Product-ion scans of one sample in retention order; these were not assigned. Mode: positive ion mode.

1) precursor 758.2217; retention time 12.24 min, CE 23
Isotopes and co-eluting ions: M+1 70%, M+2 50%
> 50 % at m/z 299.0618 / 429.0890.
15–50 % at m/z 503.1065 / 355.0706 / 281.0511 / 415.0364 / 359.0283 / 239.0948.
4–15 % at m/z 221.0852 / 184.0737.

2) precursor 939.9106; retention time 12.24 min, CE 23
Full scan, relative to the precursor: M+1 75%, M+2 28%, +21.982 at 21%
> 50 % at m/z 102.1278.
4–15 % at m/z 202.0782.
≤ 4 % at m/z 855.7426 / 592.5413.

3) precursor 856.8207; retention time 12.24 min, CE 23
> 50 % at m/z 569.5384 / 583.5539.
15–50 % at m/z 568.5350 / 571.5536 / 582.5513 / 570.5508 / 600.5043 / 585.5694.
4–15 % at m/z 557.5378 / 586.4880.

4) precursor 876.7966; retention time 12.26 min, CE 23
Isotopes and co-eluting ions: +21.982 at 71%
> 50 % at m/z 578.5224 / 577.5185.
15–50 % at m/z 604.5381 / 603.5331.
4–15 % at m/z 202.0782 / 592.5372 / 590.5238 / 591.5354 / 605.5543 / 579.5280.

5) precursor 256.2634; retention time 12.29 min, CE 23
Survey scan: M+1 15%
> 50 % at m/z 256.2635.

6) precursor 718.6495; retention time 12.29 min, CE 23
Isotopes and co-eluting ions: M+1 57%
> 50 % at m/z 202.0775 / 184.0738 / 133.0864.
15–50 % at m/z 369.3524 / 298.7101 / 335.9526 / 120.8739 / 236.0047.

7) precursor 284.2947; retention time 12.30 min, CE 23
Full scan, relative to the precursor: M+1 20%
> 50 % at m/z 284.2948.
≤ 4 % at m/z 202.0775.

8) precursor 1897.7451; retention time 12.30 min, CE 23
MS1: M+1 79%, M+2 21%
> 50 % at m/z 647.5737.
15–50 % at m/z 648.5772 / 202.0780.
4–15 % at m/z 279.2302 / 1310.1254 / 1452.2023 / 817.5421.
≤ 4 % at m/z 563.5874 / 165.8831 / 175.9058.

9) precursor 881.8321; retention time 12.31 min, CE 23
> 50 % at m/z 582.5502 / 594.5502 / 596.5660.
15–50 % at m/z 599.5005.
4–15 % at m/z 608.5663 / 625.5158 / 577.5186 / 610.5806 / 568.5342 / 202.0780.

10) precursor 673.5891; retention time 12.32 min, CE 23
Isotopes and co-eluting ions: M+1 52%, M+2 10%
> 50 % at m/z 673.5892.
15–50 % at m/z 305.2452.
≤ 4 % at m/z 202.0775 / 369.3511.

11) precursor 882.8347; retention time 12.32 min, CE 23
> 50 % at m/z 583.5538 / 595.5537 / 597.5695 / 582.5504.
15–50 % at m/z 594.5504 / 596.5659 / 600.5040.
4–15 % at m/z 609.5690 / 599.4993 / 202.0776.

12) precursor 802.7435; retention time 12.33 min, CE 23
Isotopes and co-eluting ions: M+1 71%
> 50 % at m/z 184.0738 / 102.1279 / 202.0781.
15–50 % at m/z 389.1972 / 308.2685 / 377.9626 / 265.0419 / 128.0803 / 343.6696 / 339.0475.

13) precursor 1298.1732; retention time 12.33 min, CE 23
> 50 % at m/z 674.5933 / 673.5897.
4–15 % at m/z 305.2460 / 648.5775 / 647.5743 / 202.0779 / 673.6626.
≤ 4 % at m/z 762.1326 / 944.1804 / 988.0605.

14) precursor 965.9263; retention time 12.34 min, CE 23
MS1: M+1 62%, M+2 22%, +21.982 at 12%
> 50 % at m/z 102.1278.
4–15 % at m/z 881.7599 / 202.0784.
≤ 4 % at m/z 103.1313.

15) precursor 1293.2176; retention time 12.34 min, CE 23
> 50 % at m/z 369.3516.
15–50 % at m/z 370.3557 / 202.0785.
4–15 % at m/z 262.7740 / 709.6021 / 531.5396 / 161.1329 / 603.6619 / 263.1271 / 208.7535.

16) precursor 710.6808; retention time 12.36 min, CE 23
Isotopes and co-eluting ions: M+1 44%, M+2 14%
> 50 % at m/z 202.0785.
15–50 % at m/z 203.0814 / 260.9137 / 257.8493 / 271.2924 / 361.9446 / 164.9878 / 175.7952 / 264.3327 / 132.9942.

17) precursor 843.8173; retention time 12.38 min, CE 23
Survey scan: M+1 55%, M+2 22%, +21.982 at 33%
> 50 % at m/z 570.5507 / 556.5350.
4–15 % at m/z 587.5016 / 573.4863 / 584.5667 / 542.5193 / 565.5199 / 598.5804.
≤ 4 % at m/z 551.5039 / 571.5549.

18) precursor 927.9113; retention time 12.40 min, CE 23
> 50 % at m/z 102.1278.
15–50 % at m/z 628.5377 / 604.5375 / 580.5385.
4–15 % at m/z 640.5362 / 627.5359 / 603.5358 / 202.0780 / 654.5554 / 626.5240.

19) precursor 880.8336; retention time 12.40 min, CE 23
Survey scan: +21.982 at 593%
> 50 % at m/z 594.5495 / 596.5646 / 582.5498.
15–50 % at m/z 202.0779 / 580.5296 / 581.5395 / 593.5432 / 595.5597 / 599.5008 / 579.5241.

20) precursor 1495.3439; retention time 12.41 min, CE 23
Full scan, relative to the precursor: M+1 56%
> 50 % at m/z 844.7443 / 843.7401.
15–50 % at m/z 202.0777.
≤ 4 % at m/z 1363.4050 / 917.5812 / 902.7162 / 845.7532 / 624.7703 / 464.2547 / 349.6924.

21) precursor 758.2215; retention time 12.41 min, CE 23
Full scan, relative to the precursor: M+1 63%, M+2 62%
> 50 % at m/z 299.0614 / 503.1068.
15–50 % at m/z 429.0886 / 281.0510 / 355.0697 / 359.0280 / 415.0367 / 202.0781 / 239.0955.
4–15 % at m/z 184.0734.

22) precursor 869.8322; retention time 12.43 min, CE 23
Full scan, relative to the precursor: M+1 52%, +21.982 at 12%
> 50 % at m/z 582.5504.
15–50 % at m/z 570.5504 / 596.5660 / 584.5662.
4–15 % at m/z 599.5001 / 583.5541.
≤ 4 % at m/z 587.5018 / 202.0776 / 568.5347 / 613.5184.

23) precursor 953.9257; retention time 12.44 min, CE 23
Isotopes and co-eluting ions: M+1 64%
> 50 % at m/z 102.1277.
4–15 % at m/z 654.5544 / 202.0773.
≤ 4 % at m/z 869.7626 / 606.5540 / 103.1313.

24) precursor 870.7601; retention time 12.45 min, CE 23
> 50 % at m/z 870.7603.
15–50 % at m/z 583.5535 / 582.5502.
4–15 % at m/z 585.5692 / 597.5693 / 571.5535 / 584.5652 / 596.5659 / 570.5501.
≤ 4 % at m/z 600.5043.

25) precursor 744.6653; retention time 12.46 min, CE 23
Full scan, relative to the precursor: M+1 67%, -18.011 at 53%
> 50 % at m/z 202.0779 / 184.0739.
15–50 % at m/z 603.5339 / 369.3514 / 265.0432 / 188.7965 / 229.1742 / 307.3714 / 248.1189 / 158.1540.

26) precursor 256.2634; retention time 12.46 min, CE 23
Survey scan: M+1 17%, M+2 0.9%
> 50 % at m/z 256.2634.
≤ 4 % at m/z 202.0779.

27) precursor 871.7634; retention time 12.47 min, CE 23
> 50 % at m/z 871.7644.
15–50 % at m/z 583.5539.
4–15 % at m/z 584.5579 / 582.5496 / 585.5703 / 571.5538 / 586.5734.
≤ 4 % at m/z 597.5714 / 598.5727 / 572.5571.

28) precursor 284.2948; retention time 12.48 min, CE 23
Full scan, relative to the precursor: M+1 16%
> 50 % at m/z 284.2946.
≤ 4 % at m/z 202.0776.

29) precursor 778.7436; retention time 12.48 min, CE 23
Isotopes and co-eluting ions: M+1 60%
> 50 % at m/z 202.0778.
15–50 % at m/z 102.1279 / 184.0734 / 659.0461 / 299.9619.
4–15 % at m/z 405.8897 / 420.8512.

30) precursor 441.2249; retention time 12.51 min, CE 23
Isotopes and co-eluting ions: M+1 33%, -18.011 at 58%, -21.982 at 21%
> 50 % at m/z 441.2248.
4–15 % at m/z 202.0776.
≤ 4 % at m/z 268.7484 / 255.7423 / 330.2459 / 154.9773 / 235.9699 / 100.8600 / 333.0776 / 84.0298.

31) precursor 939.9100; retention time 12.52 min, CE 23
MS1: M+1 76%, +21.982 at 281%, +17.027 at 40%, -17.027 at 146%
> 50 % at m/z 871.7665 / 202.0777.
15–50 % at m/z 102.1278 / 641.5502 / 593.5513 / 203.0820 / 594.5536 / 501.3445 / 638.5201.

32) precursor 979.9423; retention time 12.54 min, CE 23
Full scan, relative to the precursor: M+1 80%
> 50 % at m/z 102.1278.
4–15 % at m/z 202.0783 / 895.7759.
≤ 4 % at m/z 680.5737 / 430.4864 / 632.5675.

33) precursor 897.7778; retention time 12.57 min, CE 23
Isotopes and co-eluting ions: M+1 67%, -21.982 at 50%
> 50 % at m/z 897.7796.
4–15 % at m/z 597.5690 / 600.5071 / 598.5725 / 610.5743 / 609.5686 / 599.5042.
≤ 4 % at m/z 202.0782 / 601.5186 / 596.5624.

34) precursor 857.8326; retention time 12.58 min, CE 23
> 50 % at m/z 570.5503.
15–50 % at m/z 584.5660 / 587.5008.
4–15 % at m/z 601.5161 / 565.5189.
≤ 4 % at m/z 579.5339 / 571.5536 / 556.5357.

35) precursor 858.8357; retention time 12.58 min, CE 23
> 50 % at m/z 571.5535.
15–50 % at m/z 570.5502 / 585.5694 / 588.5043 / 584.5657.
4–15 % at m/z 587.5008 / 602.5206 / 566.5226.
≤ 4 % at m/z 601.5179 / 580.5376.

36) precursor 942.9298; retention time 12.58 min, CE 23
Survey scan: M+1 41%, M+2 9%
> 50 % at m/z 102.1277.
15–50 % at m/z 857.7573.
4–15 % at m/z 103.1310 / 858.7601.
≤ 4 % at m/z 202.0784.

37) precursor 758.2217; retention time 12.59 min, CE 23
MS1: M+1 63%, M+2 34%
> 50 % at m/z 299.0620 / 503.1078 / 429.0887.
15–50 % at m/z 355.0703 / 415.0365 / 359.0285 / 281.0509 / 239.0948 / 202.0778.
4–15 % at m/z 341.0185.

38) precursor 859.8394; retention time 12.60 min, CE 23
> 50 % at m/z 571.5536 / 572.5568.
15–50 % at m/z 586.5726 / 585.5692 / 589.5072 / 570.5505 / 588.5060.
4–15 % at m/z 202.0777 / 603.5240 / 602.5215.

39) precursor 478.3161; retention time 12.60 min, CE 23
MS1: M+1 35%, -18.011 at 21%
> 50 % at m/z 202.0780.
15–50 % at m/z 203.0823 / 194.0917 / 89.8783 / 180.1765 / 59.0899 / 314.1251 / 160.8952 / 141.1643.

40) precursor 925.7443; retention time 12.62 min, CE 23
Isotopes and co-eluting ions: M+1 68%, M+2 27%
> 50 % at m/z 857.7569.
4–15 % at m/z 858.7576 / 202.0783.

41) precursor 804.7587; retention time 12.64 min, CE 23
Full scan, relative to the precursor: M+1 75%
> 50 % at m/z 102.1279 / 202.0781.
15–50 % at m/z 225.1692 / 308.2329 / 344.0156 / 374.4289 / 262.7890 / 213.0930.

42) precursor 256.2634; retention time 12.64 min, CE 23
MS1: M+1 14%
> 50 % at m/z 256.2635.
≤ 4 % at m/z 202.0781.

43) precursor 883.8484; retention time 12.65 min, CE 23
> 50 % at m/z 596.5659.
15–50 % at m/z 584.5660.
4–15 % at m/z 582.5500 / 613.5165 / 610.5815 / 597.5698 / 601.5166 / 598.5815.
≤ 4 % at m/z 570.5504 / 627.5300.

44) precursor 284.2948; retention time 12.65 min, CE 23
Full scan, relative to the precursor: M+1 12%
> 50 % at m/z 284.2946.
≤ 4 % at m/z 202.0775.

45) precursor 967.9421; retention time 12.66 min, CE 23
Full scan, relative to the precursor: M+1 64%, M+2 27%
> 50 % at m/z 102.1277.
≤ 4 % at m/z 883.7690 / 202.0775 / 259.2424.

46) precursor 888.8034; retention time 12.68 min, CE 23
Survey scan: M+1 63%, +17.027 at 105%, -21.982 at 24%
> 50 % at m/z 888.8041.
≤ 4 % at m/z 618.5483 / 596.5683 / 202.0780 / 606.5452.

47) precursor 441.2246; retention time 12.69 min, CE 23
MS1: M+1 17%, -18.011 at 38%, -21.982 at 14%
> 50 % at m/z 441.2246.
≤ 4 % at m/z 202.0774 / 63.9784 / 259.3025 / 206.1006 / 167.0018.

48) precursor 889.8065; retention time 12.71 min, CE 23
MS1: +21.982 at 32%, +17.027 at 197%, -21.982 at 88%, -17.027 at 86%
> 50 % at m/z 889.8080.
4–15 % at m/z 202.0775 / 619.5523.
≤ 4 % at m/z 591.5357 / 603.5370 / 287.0725 / 618.5487 / 590.5198 / 568.9286 / 406.3726.

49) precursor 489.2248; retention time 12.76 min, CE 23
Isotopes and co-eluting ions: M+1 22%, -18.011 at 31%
> 50 % at m/z 489.2252.
4–15 % at m/z 202.0770.
≤ 4 % at m/z 377.1872 / 429.4186 / 314.7193 / 367.1283 / 79.9393 / 175.9142 / 129.9498.

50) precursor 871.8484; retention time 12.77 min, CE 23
> 50 % at m/z 584.5659.
4–15 % at m/z 601.5167 / 570.5505 / 598.5818 / 579.5344.
≤ 4 % at m/z 585.5685.

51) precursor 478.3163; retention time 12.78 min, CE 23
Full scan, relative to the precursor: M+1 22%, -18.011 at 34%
> 50 % at m/z 202.0783.
15–50 % at m/z 213.9950 / 105.9153 / 275.8932.

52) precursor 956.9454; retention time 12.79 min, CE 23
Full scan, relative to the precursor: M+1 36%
> 50 % at m/z 102.1277.
15–50 % at m/z 871.7726.
4–15 % at m/z 103.1311 / 872.7764 / 202.0781.

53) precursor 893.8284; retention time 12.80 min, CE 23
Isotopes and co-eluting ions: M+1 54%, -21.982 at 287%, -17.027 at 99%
> 50 % at m/z 606.5562 / 594.5528 / 592.5368 / 202.0781.
15–50 % at m/z 605.5511 / 591.5344 / 102.1276 / 593.5483 / 579.5355 / 567.3412.

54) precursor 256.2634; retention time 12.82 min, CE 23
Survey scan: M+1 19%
> 50 % at m/z 256.2635.

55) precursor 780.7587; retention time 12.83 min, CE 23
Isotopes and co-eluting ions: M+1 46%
> 50 % at m/z 202.0776.
15–50 % at m/z 184.0738 / 102.1279 / 294.0246 / 105.0476 / 109.1289 / 103.8879 / 94.0573.

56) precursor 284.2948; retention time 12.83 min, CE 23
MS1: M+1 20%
> 50 % at m/z 284.2947.
≤ 4 % at m/z 202.0776.

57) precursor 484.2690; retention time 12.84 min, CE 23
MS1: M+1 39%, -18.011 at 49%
> 50 % at m/z 484.2747.
15–50 % at m/z 202.0780 / 399.1769 / 467.3596.
4–15 % at m/z 89.0598 / 107.9667 / 133.0861 / 299.1636 / 383.0003 / 177.1123.

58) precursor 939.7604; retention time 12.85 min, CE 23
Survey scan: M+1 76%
> 50 % at m/z 871.7728.
4–15 % at m/z 202.0781 / 872.7733.
≤ 4 % at m/z 102.1280 / 601.5244.

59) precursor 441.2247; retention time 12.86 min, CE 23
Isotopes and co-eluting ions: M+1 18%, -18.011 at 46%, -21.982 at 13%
> 50 % at m/z 441.2245.
≤ 4 % at m/z 202.0778 / 294.1819 / 281.1258 / 281.2344.

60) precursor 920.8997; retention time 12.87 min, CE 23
> 50 % at m/z 102.1277.
4–15 % at m/z 202.0784.
≤ 4 % at m/z 532.1681 / 114.1289.

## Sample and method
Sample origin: Homo sapiens
Acquired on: Thermo Orbitrap Exploris 240
Study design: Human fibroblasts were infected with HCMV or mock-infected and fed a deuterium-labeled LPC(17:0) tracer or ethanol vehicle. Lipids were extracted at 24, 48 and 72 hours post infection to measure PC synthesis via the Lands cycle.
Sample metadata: time: 24 hours post infection; strain: HFF-hTERT fibroblasts; treatment: HCMV infection (TB40/E-GFP); material: cultured fibroblast cells
Dataset: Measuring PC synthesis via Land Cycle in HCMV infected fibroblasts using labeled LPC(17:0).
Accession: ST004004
